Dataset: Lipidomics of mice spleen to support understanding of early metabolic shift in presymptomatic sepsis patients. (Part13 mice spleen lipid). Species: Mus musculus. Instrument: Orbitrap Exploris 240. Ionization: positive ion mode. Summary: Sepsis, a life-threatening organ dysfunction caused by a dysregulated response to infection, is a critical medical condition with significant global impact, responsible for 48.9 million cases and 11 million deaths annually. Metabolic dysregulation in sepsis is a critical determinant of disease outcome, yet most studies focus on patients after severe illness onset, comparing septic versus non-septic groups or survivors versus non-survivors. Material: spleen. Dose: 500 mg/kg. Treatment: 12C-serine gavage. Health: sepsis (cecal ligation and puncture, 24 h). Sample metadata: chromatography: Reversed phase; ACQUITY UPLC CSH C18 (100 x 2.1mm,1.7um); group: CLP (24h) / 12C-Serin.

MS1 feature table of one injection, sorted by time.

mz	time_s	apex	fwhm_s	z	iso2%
355.070	64	2.2e6	5	1	40
301.058	64	1.9e6	4	-	-
412.095	64	1.3e6	5	-	-
604.293	64	9.5e5	5	-	-
207.033	64	9.2e5	3	-	-
250.038	64	4.9e5	3	-	-
864.623	64	4.8e5	5	-	-
227.453	64	4.4e5	5	-	-
283.030	64	4.3e5	6	-	-
448.342	65	2.3e6	4	-	-
227.022	65	1.2e6	4	-	-
248.059	65	1.2e6	4	-	-
572.335	65	1.1e6	3	-	-
1021.627	65	1.1e6	2	-	-
361.274	65	1.0e6	3	-	-
482.324	65	9.1e5	3	-	-
524.275	65	8.4e5	3	-	-
672.433	65	6.6e5	7	3	-
592.334	65	6.5e5	4	-	-
540.241	65	6.4e5	3	-	-
406.138	65	6.1e5	3	-	-
448.186	65	5.5e5	5	-	-
322.078	65	5.0e5	3	-	-
820.598	65	4.5e5	5	-	-
443.236	66	6.8e5	4	-	-
413.091	66	5.5e5	4	-	-
452.277	66	4.9e5	7	-	-
403.248	66	4.2e5	3	-	-
442.353	66	1.9e6	4	1	-
335.279	66	1.4e6	3	-	-
564.295	66	1.4e6	3	-	-
620.358	66	1.2e6	3	-	-
776.573	66	8.7e5	5	-	-
233.190	66	8.0e5	3	-	-
353.187	66	4.5e5	3	-	-
221.111	66	2.3e5	13	-	-
732.547	67	9.9e5	5	1	-
316.321	67	6.7e5	4	-	-
411.251	67	3.8e5	5	-	-
408.368	67	2.8e5	4	-	-
340.231	67	2.3e5	3	-	-
528.309	68	2.6e6	3	1	6
395.277	68	1.6e6	5	1	-
291.253	68	9.4e5	4	-	-
335.133	68	6.9e5	4	-	-
397.054	68	4.2e5	5	-	-
300.145	68	3.5e5	70	-	-
337.274	68	3.2e5	3	-	-
384.347	68	3.2e5	3	-	-
291.232	68	3.1e5	3	-	-
386.327	68	3.0e5	5	-	-
438.081	68	3.0e5	3	-	-
397.293	68	2.6e5	3	-	-
410.348	68	2.5e6	5	1	-
688.521	68	1.1e6	5	1	-
393.321	68	7.0e5	4	-	-
508.340	69	5.6e5	4	-	-
349.295	70	1.6e6	5	1	-
644.495	70	1.2e6	6	1	9
366.321	70	8.5e5	5	1	-
488.301	70	3.6e5	12	1	-
422.384	70	3.6e5	4	1	-
394.353	70	2.6e5	6	-	-
205.079	70	2.1e5	16	-	-
438.342	70	1.9e6	3	1	-
355.284	70	1.3e6	11	1	-
600.468	70	1.3e6	5	1	7
418.353	70	8.4e5	6	1	-
432.368	70	2.7e5	5	1	-
390.322	70	2.6e5	5	-	-
494.405	70	2.6e5	3	-	-
421.316	70	2.4e5	3	-	-
446.384	70	2.4e5	5	-	-
305.269	71	1.1e6	5	1	-
406.121	71	9.5e5	3	1	29
506.288	71	2.3e5	3	-	-
378.358	71	2.2e5	5	-	-
466.374	71	2.1e5	3	-	-
556.442	72	1.2e6	5	1	5
556.304	72	6.0e5	4	1	-
394.316	72	4.6e5	4	1	-
377.290	72	4.2e5	4	1	-
366.337	72	3.5e5	4	1	-
567.364	72	2.2e5	6	2	-
596.371	72	3.1e5	4	1	-
564.394	72	2.4e5	4	1	-
227.201	73	2.3e5	6	-	-
512.416	74	1.1e6	7	1	6
606.379	74	2.4e5	4	1	-
820.599	74	2.3e5	3	1	-
450.358	74	2.2e5	5	-	-
300.290	74	2.1e6	3	1	-
504.309	74	1.3e6	5	1	5
415.073	74	3.9e5	3	1	27
790.588	74	2.4e5	9	1	-
528.308	75	6.8e5	4	-	-
776.573	75	4.3e5	3	1	-
746.563	75	3.8e5	8	1	-
468.389	76	1.1e6	5	1	-
923.571	76	3.3e5	8	2	-
